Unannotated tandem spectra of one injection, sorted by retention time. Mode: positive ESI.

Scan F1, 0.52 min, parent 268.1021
{248.0224, 6};{244.9366, 5};{234.9847, 4};{231.0341, 5};{221.0596, 8};{217.9810, 10};{214.9048, 4};{214.0271, 6}
{196.0485, 3};{188.9731, 4};{176.9831, 4};{145.0480, 3};{144.8635, 3};{137.0679, 5};{136.1689, 4};{136.0606, 100}
{125.0342, 5}

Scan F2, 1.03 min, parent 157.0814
{157.0822, 100};{154.0251, 15};{146.9563, 12};{146.0763, 11};{142.9540, 9};{139.9608, 16};{129.9565, 9};{126.9520, 9}
{116.9737, 8};{115.9553, 7};{106.9912, 26};{88.9337, 9}

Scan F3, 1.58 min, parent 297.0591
{297.0587, 15};{282.9663, 3};{280.0774, 2};{279.2061, 2};{232.0269, 3};{216.0274, 3};{212.9490, 3};{212.0801, 3}
{175.0251, 2};{174.0360, 4};{165.0202, 3};{147.0280, 3};{131.1148, 2};{106.9827, 3};{106.0367, 12};{106.0182, 2}
{105.0327, 100};{91.0536, 4}

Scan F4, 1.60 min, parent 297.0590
{297.0601, 28};{294.1943, 5};{285.0627, 8};{280.9709, 3};{280.0593, 3};{279.0525, 7};{273.0833, 3};{269.1329, 3}
{266.0019, 4};{264.8950, 3};{261.9858, 4};{257.2411, 4};{254.0671, 7};{234.1563, 5};{230.8711, 3};{177.0565, 5}
{177.0367, 3};{162.0225, 4};{147.0418, 3};{141.1302, 3};{123.1164, 3};{123.0431, 12};{106.0365, 8};{105.0335, 100}
{79.0574, 4}

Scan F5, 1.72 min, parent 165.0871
{165.0878, 100};{146.9352, 3};{144.0356, 6};{143.9905, 7};{142.9911, 12};{134.0551, 4};{111.0816, 4};{110.0603, 5}
{105.0326, 4}

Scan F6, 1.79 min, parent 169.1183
{169.1175, 100};{152.1018, 9};{150.9911, 10};{141.9757, 5};{130.0047, 6};{111.0381, 6};{109.0613, 5}

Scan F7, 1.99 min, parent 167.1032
{167.1012, 100};{153.0511, 12};{151.0949, 9};{147.0670, 8};{143.9991, 9};{141.9584, 6};{139.1245, 8};{138.9939, 10}
{136.9325, 8};{125.9865, 24};{113.9627, 8};{89.0548, 13};{84.9598, 12}

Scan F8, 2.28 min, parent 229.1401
{229.1394, 100};{205.9670, 8};{199.9854, 7};{169.1341, 9};{169.0983, 7};{143.0029, 12};{142.9599, 7};{105.0354, 14}
{81.0321, 13}

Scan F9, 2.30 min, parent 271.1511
{271.1496, 100};{269.1349, 2};{254.1742, 2};{252.0949, 2};{248.9888, 2};{246.9768, 3};{242.9782, 3};{242.0428, 3}
{239.0808, 2};{235.0126, 3};{233.0035, 3};{221.9776, 2};{219.0211, 2};{195.0141, 2};{191.9858, 4};{149.0628, 2}
{122.0172, 2}

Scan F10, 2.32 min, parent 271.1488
{271.1505, 100};{267.0488, 2};{238.1825, 2};{237.0415, 2};{232.9263, 2};{223.0020, 2};{222.1094, 3};{187.9626, 1}
{154.9324, 2};{153.1272, 2};{86.0969, 2}

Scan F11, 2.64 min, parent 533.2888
{533.2852, 100};{531.0737, 6};{519.0041, 8};{515.1041, 9};{461.5442, 9};{457.8357, 7};{454.9593, 7};{402.0515, 8}
{367.8668, 8};{366.0916, 8};{336.2675, 15};{333.9210, 11};{280.0389, 13};{272.0597, 9};{257.0258, 5};{216.1045, 10}
{205.1315, 18};{202.0945, 7};{178.0551, 9};{177.0486, 14};{165.0219, 8};{161.0603, 10};{157.0872, 7};{149.0982, 6}
{148.1247, 10};{145.0292, 11};{133.1031, 7};{85.0301, 10}

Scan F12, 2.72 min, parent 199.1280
{199.1270, 100};{196.9609, 7};{196.1295, 6};{186.9206, 5};{183.1326, 9};{181.1197, 5};{180.9619, 5};{178.0179, 6}
{177.9836, 6};{177.0241, 7};{176.9631, 7};{176.0141, 5};{175.9732, 4};{175.0269, 5};{169.9965, 6};{159.9657, 6}
{158.9562, 5};{158.0002, 6};{157.0791, 6};{157.0360, 10};{150.9641, 4};{128.9568, 6};{124.0351, 7}

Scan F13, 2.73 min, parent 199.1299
{199.1290, 100};{194.9674, 10};{192.0694, 7};{191.9718, 8};{186.9913, 13};{185.9644, 10};{182.0803, 10};{181.1196, 9}
{180.9306, 8};{177.9783, 13};{176.9793, 18};{176.0085, 12};{174.9716, 9};{160.0340, 7};{158.9568, 8};{156.0492, 19}
{136.9501, 8};{107.0931, 8};{105.0330, 11};{90.9495, 13}

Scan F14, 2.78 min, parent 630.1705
{630.1689, 45};{611.1996, 7};{521.1047, 7};{504.0885, 6};{503.1035, 5};{483.1115, 7};{479.1266, 6};{477.1265, 6}
{476.1146, 45};{465.1388, 12};{449.1402, 11};{395.0604, 13};{378.0613, 10};{377.0555, 29};{359.0460, 19};{344.0153, 10}
{341.0331, 9};{331.0999, 11};{304.0887, 14};{303.0840, 100};{261.0507, 5};{219.0210, 5};{185.0146, 7};{177.0515, 5}
{153.0182, 16};{147.0671, 6};{129.0533, 8};{85.0288, 8}

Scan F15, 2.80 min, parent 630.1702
{630.1756, 49};{555.1360, 8};{478.1078, 8};{476.1118, 48};{465.1394, 10};{461.9146, 8};{449.1387, 27};{401.0866, 10}
{396.0723, 10};{395.0620, 10};{377.0615, 11};{359.0373, 25};{334.0846, 10};{331.0950, 10};{304.0881, 19};{303.0898, 100}
{301.0696, 24};{259.0831, 10};{254.0027, 10};{210.0028, 8};{208.9995, 12};{195.0333, 13};{192.0063, 9};{177.0699, 8}
{153.0159, 32};{143.0013, 11};{129.0543, 17};{85.0279, 9}

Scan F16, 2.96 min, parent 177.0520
{177.0527, 100};{167.0276, 9};{166.0944, 14};{164.0660, 9};{162.0297, 9};{159.9614, 18};{157.9705, 9};{151.1202, 8}
{150.0163, 10};{149.0778, 5};{148.9779, 9};{146.0379, 11};{145.0279, 38};{144.0690, 6};{134.8641, 12};{130.9968, 9}
{95.0817, 11};{85.0646, 9}

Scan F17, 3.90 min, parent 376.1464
{376.1497, 100};{362.1422, 8};{358.8761, 6};{337.1412, 7};{333.3191, 3};{331.1222, 6};{325.1180, 5};{322.0912, 5}
{307.1086, 5};{305.0863, 4};{284.0869, 4};{262.1026, 6};{251.1134, 7};{248.9444, 6};{228.9329, 3};{226.0349, 4}
{220.0815, 5};{209.0832, 8};{181.0291, 4};{173.0943, 5};{170.9745, 9};{131.0682, 3};{130.0835, 7};{130.0616, 7}
{117.0493, 5}

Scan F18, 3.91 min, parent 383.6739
{383.6756, 100};{376.1608, 12};{375.6694, 9};{374.6585, 8};{368.6666, 8};{363.0674, 9};{361.1754, 10};{351.1013, 11}
{345.0735, 10};{343.6666, 16};{341.1919, 13};{339.8875, 6};{327.1219, 12};{326.1491, 12};{320.9219, 8};{312.9532, 10}
{267.0462, 7};{251.0516, 8};{240.0645, 9};{231.1618, 9};{227.0330, 10};{225.0124, 9};{216.0201, 7};{191.9800, 11}
{179.1180, 8}

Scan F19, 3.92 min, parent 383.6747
{383.6755, 100};{379.1590, 2};{378.1401, 2};{377.6858, 2};{377.1464, 9};{376.1467, 18};{375.1785, 3};{374.1611, 2}
{373.1484, 3};{371.9898, 3};{368.6792, 5};{363.2456, 3};{360.6798, 3};{354.6779, 3};{342.4017, 3};{335.1775, 5}
{334.9889, 3};{327.1423, 2};{306.1453, 3};{287.1382, 2};{276.0562, 2};{272.1279, 4};{266.1589, 4};{236.0080, 2}
{178.1017, 2};{172.0586, 3}

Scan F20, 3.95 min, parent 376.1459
{376.1501, 100};{374.1621, 6};{367.0436, 3};{326.9635, 4};{316.0854, 4};{308.9330, 5};{307.1147, 2};{298.9193, 3}
{292.0038, 3};{290.9735, 3};{289.0547, 3};{277.0535, 4};{276.9605, 3};{249.9263, 2};{243.0488, 2};{214.9948, 3}
{213.0518, 3};{172.0563, 5};{170.0722, 3};{170.0548, 4};{164.9186, 4};{143.1360, 3};{133.0646, 4};{111.1150, 4}

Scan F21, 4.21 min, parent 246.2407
{246.2385, 100};{143.2766, 5};{141.7816, 14}

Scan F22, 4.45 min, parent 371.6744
{371.6741, 100};{364.9393, 2};{362.6659, 4};{358.1234, 3};{352.6985, 2};{350.6621, 2};{349.6642, 12};{341.6503, 2}
{340.6634, 3};{334.0309, 3};{330.0515, 2};{329.1533, 2};{327.6530, 2};{326.6528, 3};{318.8888, 2};{312.6601, 2}
{301.1215, 2};{300.1531, 2};{297.1189, 3};{294.1319, 2};{254.1195, 3};{253.1285, 2};{253.0592, 2};{225.0688, 3}
{206.1125, 2};{200.0613, 2};{195.9878, 4};{177.0548, 2}

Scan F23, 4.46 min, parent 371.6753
{371.6756, 100};{364.6808, 1};{363.6855, 2};{363.1553, 1};{360.4311, 1};{353.6646, 3};{349.6620, 12};{340.6530, 4}
{335.6697, 1};{334.0394, 1};{329.6591, 2};{328.1521, 1};{327.6531, 2};{326.6582, 3};{326.0836, 1};{323.9832, 1}
{292.1301, 1};{291.1356, 1};{270.0278, 1};{267.8383, 1};{267.1207, 1};{260.0487, 2};{253.1229, 1};{240.1202, 1}
{226.1123, 1};{190.0615, 1};{177.0087, 1};{176.0212, 1}

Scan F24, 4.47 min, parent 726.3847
{726.3853, 100};{723.8651, 5};{722.7796, 4};{708.3578, 6};{682.3509, 12};{664.3500, 4};{654.2689, 4};{637.3531, 4}
{631.7365, 5};{627.3397, 5};{598.4029, 4};{597.3282, 4};{537.2075, 5};{497.2915, 4};{426.4249, 4};{422.2510, 4}
{419.8008, 5};{406.2765, 6};{385.1807, 4};{369.1973, 4};{328.6518, 7};{314.1749, 3};{307.1527, 3};{303.1117, 4}
{300.1362, 4};{281.1386, 4};{160.0915, 4};{143.0774, 4}

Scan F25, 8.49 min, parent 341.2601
{341.2627, 100};{297.8522, 5};{236.0472, 4};{232.1577, 11};{232.0204, 3};{173.9814, 4};{166.9904, 5}

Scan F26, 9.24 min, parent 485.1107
{485.1154, 100};{483.1390, 1};{482.3801, 1};{463.8060, 2};{453.0360, 1};{371.1655, 1};{371.0947, 2};{361.8441, 1}
{357.7401, 1};{343.9211, 1};{339.7842, 1};{336.2579, 2};{335.3118, 3};{320.9241, 2};{294.0806, 2};{280.0445, 2}
{277.0941, 1};{268.7839, 1};{241.9495, 2};{236.9731, 1};{225.0396, 2};{223.0570, 3};{223.0353, 1}

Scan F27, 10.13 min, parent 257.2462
{257.2435, 100};{255.2283, 4};{241.8968, 9};{237.2023, 3};{204.0327, 7};{200.0253, 10};{185.0091, 5};{181.1615, 6}
{159.0055, 7};{149.1349, 6};{139.9845, 4};{111.0812, 4};{109.0995, 7};{103.0762, 7};{89.0609, 5};{87.0429, 5}
{85.1020, 6}

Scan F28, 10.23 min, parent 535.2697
{535.2708, 100};{520.0692, 6};{511.8409, 3};{507.2573, 3};{505.9649, 4};{478.2407, 3};{461.2562, 3};{457.8819, 4}
{448.2719, 3};{447.3344, 3};{447.2164, 18};{436.2536, 3};{435.2587, 8};{434.2493, 6};{433.2458, 9};{433.2056, 9}
{432.1959, 3};{431.2618, 3};{420.2289, 3};{419.2348, 7};{408.1934, 4};{404.2162, 4};{391.1856, 5};{389.1838, 4}
{337.0937, 3};{336.1537, 3};{234.8477, 4};{168.0363, 3}

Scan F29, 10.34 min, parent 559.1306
{559.1307, 100};{557.1104, 1};{538.9682, 2};{536.2574, 2};{421.3274, 3};{377.0845, 2};{374.0932, 3};{373.1025, 2}
{372.1241, 1};{357.0662, 2};{330.7903, 1};{300.0425, 1};{299.0539, 2};{285.0076, 2};{284.8511, 3};{266.9937, 1}
{226.0384, 2};{225.0592, 1};{223.0647, 2};{80.9481, 2}

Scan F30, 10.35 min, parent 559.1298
{559.1285, 100};{557.1049, 3};{526.5042, 4};{501.2252, 4};{494.9054, 3};{429.7971, 3};{372.1008, 3};{366.8144, 5}
{347.7840, 4};{242.9086, 4};{225.0475, 6};{224.0549, 4};{209.0125, 5};{200.8804, 3};{152.0383, 2}

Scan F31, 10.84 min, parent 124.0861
{124.0849, 100};{115.9593, 6};{84.0436, 5}

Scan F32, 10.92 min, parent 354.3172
{354.3181, 100};{349.3168, 5};{337.1026, 5};{333.3164, 6};{332.3032, 10};{331.2958, 23};{329.0091, 4};{314.0525, 6}
{313.2897, 20};{243.9220, 5};{237.9728, 4};{227.2236, 7};{203.1416, 5};{184.9741, 5};{163.1134, 5};{162.9039, 6}
{145.1064, 8};{131.0839, 8};{95.0137, 6};{87.9760, 8}

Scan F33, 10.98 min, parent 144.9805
{144.9828, 69};{133.9572, 5};{131.9567, 19};{123.9607, 7};{123.9244, 6};{121.9642, 100};{121.9212, 6}

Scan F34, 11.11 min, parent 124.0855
{124.0862, 100};{115.9631, 5}

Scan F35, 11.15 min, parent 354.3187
{354.3191, 100};{349.3098, 26};{348.7480, 11};{342.7784, 10};{334.3125, 9};{332.8593, 18};{332.3080, 15};{331.2970, 100}
{327.7494, 16};{323.1531, 15};{313.7251, 16};{313.2934, 43};{307.8589, 9};{293.2708, 10};{292.8003, 9};{281.1302, 13}
{254.9911, 9};{233.9436, 12};{216.9174, 11};{213.9447, 10};{193.0484, 11};{190.9005, 11};{145.0985, 9};{115.0577, 12}
{107.0503, 13};{101.0489, 16};{99.0645, 18};{95.0141, 14}

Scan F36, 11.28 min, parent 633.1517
{633.1530, 100};{627.5095, 2};{619.3975, 2};{619.1064, 1};{618.4755, 1};{555.7838, 2};{527.0742, 2};{371.1039, 2}
{362.0172, 2};{361.0403, 1};{358.0646, 2};{357.0646, 2};{355.0721, 4};{317.0923, 2};{301.0599, 3};{300.0615, 4}
{299.0636, 1};{284.0316, 3};{270.9751, 2};{266.0227, 2};{230.9829, 1};{226.0463, 2};{225.0344, 2};{224.0626, 2}
{170.0402, 1};{168.9324, 1};{167.0373, 3};{164.9328, 3}

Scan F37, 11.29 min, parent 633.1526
{633.1519, 100};{629.8829, 1};{628.5755, 2};{622.5917, 1};{621.1735, 1};{447.1153, 4};{446.1133, 2};{445.0738, 1}
{430.1004, 3};{429.0967, 1};{413.0814, 1};{375.1097, 1};{374.0875, 2};{372.0981, 4};{371.0972, 3};{357.0675, 1}
{355.0667, 2};{346.7880, 1};{299.0605, 2};{297.0814, 1};{286.0044, 1};{249.8789, 1};{224.0612, 4};{223.0640, 1}
{211.0034, 2};{182.0116, 1};{168.0503, 1};{152.9667, 1}

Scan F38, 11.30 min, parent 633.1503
{633.1533, 100};{631.2490, 2};{611.3831, 2};{605.7009, 2};{575.4303, 2};{493.0626, 2};{478.8082, 2};{471.2380, 2}
{464.9730, 2};{462.3061, 2};{454.8629, 2};{448.1216, 2};{413.1555, 3};{389.8292, 3};{382.2274, 2};{379.9573, 2}
{373.1033, 3};{372.0895, 5};{328.7393, 3};{327.7961, 2};{322.9531, 2};{295.8901, 2};{283.0564, 3};{266.0216, 2}
{263.0055, 3};{225.0447, 2};{194.9927, 2};{169.0546, 2}

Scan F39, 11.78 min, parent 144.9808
{144.9833, 62};{133.9561, 5};{131.9629, 17};{123.9617, 14};{121.9658, 100};{104.0446, 4};{95.9581, 4}

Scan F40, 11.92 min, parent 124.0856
{124.0851, 100};{124.0334, 18};{123.9618, 14};{123.0885, 4};{123.0704, 7}

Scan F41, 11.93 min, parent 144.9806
{144.9792, 86};{131.9599, 16};{123.9624, 13};{123.9375, 4};{121.9646, 100};{104.0439, 4};{85.0399, 9}

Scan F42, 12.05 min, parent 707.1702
{707.1674, 100};{705.1960, 2};{703.4642, 2};{698.3777, 1};{687.5233, 1};{645.9236, 1};{517.8452, 1};{507.1080, 1}
{436.9246, 1};{431.0774, 1};{430.0986, 2};{372.1036, 2};{371.0977, 3};{368.9942, 1};{357.0693, 2};{356.0714, 1}
{335.2147, 1};{287.0108, 1};{283.2937, 2};{283.0139, 2};{276.0585, 1};{269.9798, 2};{268.9937, 2};{228.0167, 2}
{201.8600, 2};{147.0564, 1};{125.0380, 1};{80.9487, 2}

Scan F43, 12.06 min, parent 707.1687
{707.1694, 100};{664.0754, 1};{602.7069, 1};{448.1114, 1};{431.0888, 2};{374.8102, 1};{374.0980, 1};{373.0981, 4}
{372.1075, 2};{371.1002, 1};{360.0230, 1};{357.0729, 2};{356.0701, 3};{310.9409, 1};{299.0767, 1};{286.0208, 2}
{281.0531, 1};{268.9957, 1};{261.8528, 1};{226.0382, 1};{226.0163, 1};{225.0435, 2};{223.0713, 1};{184.8733, 1}
{167.0478, 1};{152.0197, 1};{129.0540, 1};{120.1079, 1}

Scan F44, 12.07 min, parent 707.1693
{707.1697, 100};{705.6660, 2};{703.5006, 3};{664.6750, 3};{647.7733, 2};{622.9698, 2};{602.6654, 2};{521.0006, 2}
{518.9811, 2};{469.7097, 3};{446.1415, 3};{432.1044, 3};{431.0930, 2};{374.0966, 4};{373.0955, 2};{371.1041, 3}
{357.0586, 2};{356.0688, 2};{344.9833, 3};{341.0187, 2};{300.0711, 2};{299.0559, 2};{241.1065, 3};{225.0591, 3}
{223.0629, 7};{202.0568, 3};{184.8861, 5};{181.0677, 3}

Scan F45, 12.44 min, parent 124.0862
{124.0864, 100};{83.0605, 3}

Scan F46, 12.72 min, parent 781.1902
{781.1875, 100};{648.6139, 2};{504.1110, 3};{433.0852, 2};{430.1030, 2};{429.1206, 2};{425.7520, 2};{418.8057, 2}
{377.1482, 3};{371.1017, 5};{360.0308, 3};{357.0576, 2};{356.0620, 2};{355.0616, 2};{342.0076, 2};{301.0547, 2}
{299.0485, 2};{297.0724, 3};{283.0622, 2};{283.0299, 3};{282.0440, 2};{227.0540, 2};{226.0654, 2};{225.0384, 3}
{201.0367, 2};{170.1214, 2};{168.0349, 2};{163.9049, 2}

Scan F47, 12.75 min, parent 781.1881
{781.1854, 100};{779.4878, 2};{751.5365, 1};{694.0654, 2};{448.1605, 1};{447.1191, 3};{446.1222, 2};{445.1218, 4}
{429.1052, 2};{421.8216, 2};{373.0965, 4};{372.1018, 6};{371.1052, 6};{356.9765, 1};{356.0752, 2};{355.0743, 3}
{344.0105, 1};{300.0623, 2};{299.0596, 7};{297.0836, 4};{283.0287, 2};{281.0500, 2};{267.0009, 2};{225.0767, 1}
{225.0389, 3};{223.0640, 4};{210.0123, 2};{167.0552, 4}

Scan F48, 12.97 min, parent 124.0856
{124.0860, 100};{124.0273, 2};{123.9637, 13};{123.0879, 8};{122.9723, 3}

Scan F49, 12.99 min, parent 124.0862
{124.0865, 100};{84.0538, 3}

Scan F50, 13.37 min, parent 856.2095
{856.2078, 100};{853.6022, 4};{852.2719, 3};{486.6705, 3};{447.1211, 4};{446.1319, 6};{445.1169, 8};{429.0907, 5}
{374.1014, 5};{373.0989, 9};{372.1013, 8};{371.0979, 8};{359.0259, 3};{358.0680, 3};{357.0724, 9};{356.0688, 8}
{355.0724, 5};{341.1694, 3};{301.0638, 5};{299.0750, 3};{299.0489, 3};{287.0071, 4};{285.0132, 6};{283.0389, 4}
{268.9968, 5};{226.0498, 3};{225.0358, 4};{225.0137, 3}

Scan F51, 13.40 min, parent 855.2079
{855.2115, 100};{774.8165, 13};{662.3705, 14};{477.8530, 17};{476.8588, 12};{446.1233, 11};{372.1062, 30};{371.0985, 20}
{362.9795, 13};{357.0633, 24};{356.0668, 17};{355.0695, 19};{343.2034, 13};{341.0152, 14};{301.0708, 15};{300.0608, 14}
{299.0593, 28};{298.0862, 23};{287.0107, 16};{285.0092, 19};{281.9101, 13};{271.9702, 13};{270.9626, 17};{268.0047, 19}
{226.0403, 16};{210.0107, 11};{207.0323, 14};{168.0829, 18}

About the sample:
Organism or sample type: Citrus sinensis
Instrument: maXis 4G
Study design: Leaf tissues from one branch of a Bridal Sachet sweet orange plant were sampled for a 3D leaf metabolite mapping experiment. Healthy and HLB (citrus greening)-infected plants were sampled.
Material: leaf
Extract: ethanol (100%)
Study: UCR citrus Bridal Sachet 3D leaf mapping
